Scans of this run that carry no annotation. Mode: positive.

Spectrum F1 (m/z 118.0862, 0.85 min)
117.057 12
117.089 19
117.854 29
118.088 100

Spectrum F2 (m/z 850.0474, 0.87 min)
129.048 27
229.966 30
236.961 38
248.905 24
267.991 35
348.978 31
385.923 34
531.923 26
563.954 27
587.753 27
593.033 28
696.975 31
807.994 100
850.037 53

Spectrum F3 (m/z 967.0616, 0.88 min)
229.924 32
246.917 29
289.955 21
445.027 26
504.823 23
677.391 20
677.976 19
789.979 25
804.963 21
846.837 21
876.539 22
922.008 100
922.179 20
924.783 25

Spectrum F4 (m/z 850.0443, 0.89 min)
227.924 17
229.921 13
245.934 15
256.967 16
297.940 28
451.940 15
674.885 14
693.987 13
696.010 14
793.157 17
808.003 100
809.015 27
822.914 13
850.050 14

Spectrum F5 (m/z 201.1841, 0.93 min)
95.090 47
96.087 53
110.917 36
115.945 49
115.977 45
124.990 50
132.893 34
159.965 100
160.988 65
173.116 38
176.972 71
177.978 34
179.102 100
201.180 32

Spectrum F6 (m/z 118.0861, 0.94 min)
100.026 24
118.085 100

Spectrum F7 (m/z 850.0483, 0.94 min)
157.079 47
247.939 39
259.962 52
368.882 46
541.952 52
543.973 44
583.965 35
591.079 35
635.514 53
693.987 57
695.968 37
807.997 100
809.016 43
850.038 72

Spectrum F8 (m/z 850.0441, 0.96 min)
236.961 25
282.315 19
341.245 20
355.197 21
390.428 28
431.965 19
472.946 19
543.958 22
643.447 23
656.039 17
697.553 27
701.807 21
807.998 100
850.047 19

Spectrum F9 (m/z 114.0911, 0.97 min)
113.065 15
113.961 31
114.093 100

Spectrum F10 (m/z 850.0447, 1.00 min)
130.050 33
299.928 56
313.114 38
319.931 35
359.956 34
451.970 41
458.791 31
593.377 29
602.131 29
632.925 29
742.847 33
807.853 39
808.004 100
808.992 30

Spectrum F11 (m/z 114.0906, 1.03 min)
96.078 10
114.090 100

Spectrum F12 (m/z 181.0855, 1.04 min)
97.967 30
113.963 29
123.051 36
139.042 36
139.965 22
141.958 47
145.954 43
153.049 36
159.969 100
162.059 35
163.060 20
164.098 16
177.977 34
181.087 25

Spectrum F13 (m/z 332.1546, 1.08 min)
77.891 3
149.058 100
149.920 10
150.066 30
226.931 30
234.023 16
245.177 12
262.004 23
264.191 20
291.060 11
292.965 11
316.090 25
317.314 23

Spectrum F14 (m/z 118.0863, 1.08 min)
117.964 26
118.087 100
118.127 50
118.251 8

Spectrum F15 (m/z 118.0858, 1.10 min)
117.091 15
118.086 100

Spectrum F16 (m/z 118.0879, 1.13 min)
82.013 52
118.085 100

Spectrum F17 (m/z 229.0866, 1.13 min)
90.975 30
128.948 25
151.042 25
175.107 38
194.158 43
196.116 48
208.103 43
210.196 52
213.106 59
217.065 10
229.088 100

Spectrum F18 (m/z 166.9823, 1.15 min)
84.956 66
107.094 59
113.940 92
118.948 100
124.083 73
130.971 85
139.981 73
143.994 49
147.052 93
166.983 74

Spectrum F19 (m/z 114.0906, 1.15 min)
112.267 31
114.092 100

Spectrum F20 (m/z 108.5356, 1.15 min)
88.505 27
89.502 29
96.009 40
98.014 38
98.512 100
106.519 23

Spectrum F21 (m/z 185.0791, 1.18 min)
89.941 31
97.066 28
114.954 19
130.956 26
149.093 19
159.968 18
160.058 24
160.965 24
178.979 30
185.078 100

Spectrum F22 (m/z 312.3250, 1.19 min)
85.102 100
127.146 56
141.169 55
143.992 43
145.897 26
153.054 50
155.172 48
157.079 30
158.098 35
183.217 77
200.903 40
211.030 61
239.176 36
240.145 44

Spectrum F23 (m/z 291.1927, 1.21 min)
101.059 30
107.072 27
123.045 29
133.067 30
152.160 24
157.083 100
161.061 22
169.189 25
179.071 57
203.092 25
265.066 27
272.925 26
275.232 28
285.964 23

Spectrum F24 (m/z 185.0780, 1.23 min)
114.956 41
132.966 26
141.962 19
143.953 28
153.057 25
158.145 31
163.113 19
179.980 28
185.078 100

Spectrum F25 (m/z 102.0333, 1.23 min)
84.958 72
88.020 99
97.027 100
100.108 12

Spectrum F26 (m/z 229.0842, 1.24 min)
89.063 35
95.059 34
105.032 28
120.087 35
125.097 40
135.076 48
151.039 36
153.059 37
159.970 24
163.963 26
198.235 36
199.137 34
210.073 34
229.082 100

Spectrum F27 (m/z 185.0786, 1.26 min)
124.083 22
125.026 14
125.972 27
130.963 16
141.089 23
142.958 26
143.951 18
144.008 32
160.968 23
163.113 29
185.080 100

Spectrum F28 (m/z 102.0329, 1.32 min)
79.016 95
88.023 91
97.031 100

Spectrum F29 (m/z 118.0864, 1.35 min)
118.087 100
118.108 36

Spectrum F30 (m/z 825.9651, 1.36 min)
243.943 25
247.884 22
262.903 30
263.902 50
265.906 34
332.235 24
359.903 27
374.096 23
536.633 25
562.921 23
569.861 21
639.322 41
673.944 22
825.964 100

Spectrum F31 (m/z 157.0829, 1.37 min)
132.973 10
139.958 3
142.075 14
157.083 100

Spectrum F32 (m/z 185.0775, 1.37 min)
114.952 21
116.968 12
125.037 23
139.150 21
157.119 4
163.111 18
169.129 23
180.015 29
185.076 100

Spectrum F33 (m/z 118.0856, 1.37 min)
101.077 45
118.087 100

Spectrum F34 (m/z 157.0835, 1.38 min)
81.871 5
83.082 7
97.099 13
126.015 15
131.952 12
139.079 17
140.961 9
141.089 11
141.957 14
141.976 12
142.984 3
157.083 100

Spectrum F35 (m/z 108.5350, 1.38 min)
90.945 26
96.005 35
98.512 100

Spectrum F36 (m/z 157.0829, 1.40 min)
98.105 29
111.078 12
134.015 18
134.873 21
135.007 7
157.082 100

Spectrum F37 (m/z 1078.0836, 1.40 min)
154.093 14
157.083 100
157.105 12
158.085 23
392.457 14
420.909 10
540.518 14
628.875 10
699.996 9
741.330 13
813.009 18
858.225 10
917.307 10
971.237 12

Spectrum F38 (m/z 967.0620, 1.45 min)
268.975 24
319.940 19
393.024 18
518.094 24
600.341 22
634.922 17
721.919 17
790.012 19
790.974 25
919.078 24
922.003 100
923.016 23
924.036 21
962.947 24

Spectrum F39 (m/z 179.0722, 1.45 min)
132.016 36
133.060 53
139.040 31
141.141 31
141.959 42
143.992 45
147.042 46
157.972 39
161.058 100
162.005 61

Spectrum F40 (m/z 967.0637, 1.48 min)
108.044 31
336.951 23
341.951 24
453.954 21
468.469 21
527.951 26
595.665 24
621.137 23
678.033 21
769.970 21
922.010 100
923.032 25
924.027 30
927.233 25

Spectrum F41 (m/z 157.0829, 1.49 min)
97.068 12
113.965 3
114.971 6
121.030 14
127.025 18
148.008 13
153.081 12
157.083 100

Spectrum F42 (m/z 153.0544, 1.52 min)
117.098 33
121.029 38
130.981 89
135.102 52
135.120 54
136.176 38
141.051 63
153.054 100

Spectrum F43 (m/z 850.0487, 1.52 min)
154.091 26
238.948 23
246.927 22
299.930 33
357.937 28
398.006 25
400.747 28
411.968 25
431.954 33
570.935 22
605.980 31
808.005 100
847.913 23
850.041 26

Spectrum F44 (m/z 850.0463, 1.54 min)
185.081 18
212.912 16
228.122 16
299.927 15
439.696 16
543.951 14
583.956 13
595.064 13
675.990 13
694.993 13
773.909 14
793.425 16
807.998 100
808.998 43

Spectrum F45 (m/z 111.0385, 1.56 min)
88.041 17
91.036 100
96.009 91
99.015 92
102.032 76

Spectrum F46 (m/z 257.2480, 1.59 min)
110.104 43
111.095 61
116.067 63
129.057 67
152.990 45
155.110 54
161.131 68
173.155 38
199.140 71
238.220 59
239.148 100
239.803 29
240.916 30
255.163 79

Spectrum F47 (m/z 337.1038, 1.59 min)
151.095 47
177.064 70
255.046 50
261.859 43
277.002 31
291.124 38
305.044 30
305.179 57
309.134 22
311.199 34
314.140 36
319.289 33
331.221 42
337.103 100

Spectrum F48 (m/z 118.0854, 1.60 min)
117.089 21
117.953 21
118.085 100

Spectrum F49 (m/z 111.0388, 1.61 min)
77.998 30
79.015 50
88.023 45
96.005 12
97.028 100
99.010 45

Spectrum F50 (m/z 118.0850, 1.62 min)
81.957 24
118.088 100

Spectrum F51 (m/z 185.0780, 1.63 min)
113.957 56
114.958 60
125.988 53
143.962 54
143.994 36
145.117 57
149.098 50
162.008 38
166.087 35
167.037 36
181.089 10
185.076 100

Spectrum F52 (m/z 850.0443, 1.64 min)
161.061 16
228.915 20
232.915 19
245.939 20
297.238 20
317.936 18
319.942 20
503.948 16
543.963 29
595.816 16
675.959 16
807.997 100
809.007 24
850.046 36

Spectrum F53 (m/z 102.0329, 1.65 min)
79.019 44
88.022 100
96.866 40
97.025 41
100.032 49

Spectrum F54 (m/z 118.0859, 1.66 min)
117.052 15
117.098 14
118.087 100

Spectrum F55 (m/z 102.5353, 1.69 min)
79.103 33
87.982 47
88.029 100

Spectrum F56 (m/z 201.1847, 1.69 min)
103.071 41
115.960 8
128.948 31
129.068 24
166.013 5
177.994 26
179.105 44
183.145 36
189.073 60
194.996 24
201.187 100

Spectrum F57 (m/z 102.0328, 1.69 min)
79.018 100

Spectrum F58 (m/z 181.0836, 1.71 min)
91.037 23
95.050 24
97.967 28
98.997 19
113.965 32
139.038 61
141.957 17
143.996 26
159.177 24
159.968 100
162.064 24
163.002 17
163.965 29
177.973 35

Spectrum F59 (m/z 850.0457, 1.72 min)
285.910 20
305.176 19
319.947 17
324.934 24
383.934 18
384.262 19
587.175 24
649.218 19
675.978 31
695.963 17
774.650 19
807.997 100
808.998 25
850.044 72

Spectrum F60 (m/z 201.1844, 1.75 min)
89.055 29
97.987 22
125.092 34
141.101 11
146.962 38
161.970 28
165.090 16
167.006 29
174.025 23
177.139 33
177.981 24
183.150 23
184.163 41
201.187 100

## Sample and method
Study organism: Homo sapiens
Instrument: maXis
Sample: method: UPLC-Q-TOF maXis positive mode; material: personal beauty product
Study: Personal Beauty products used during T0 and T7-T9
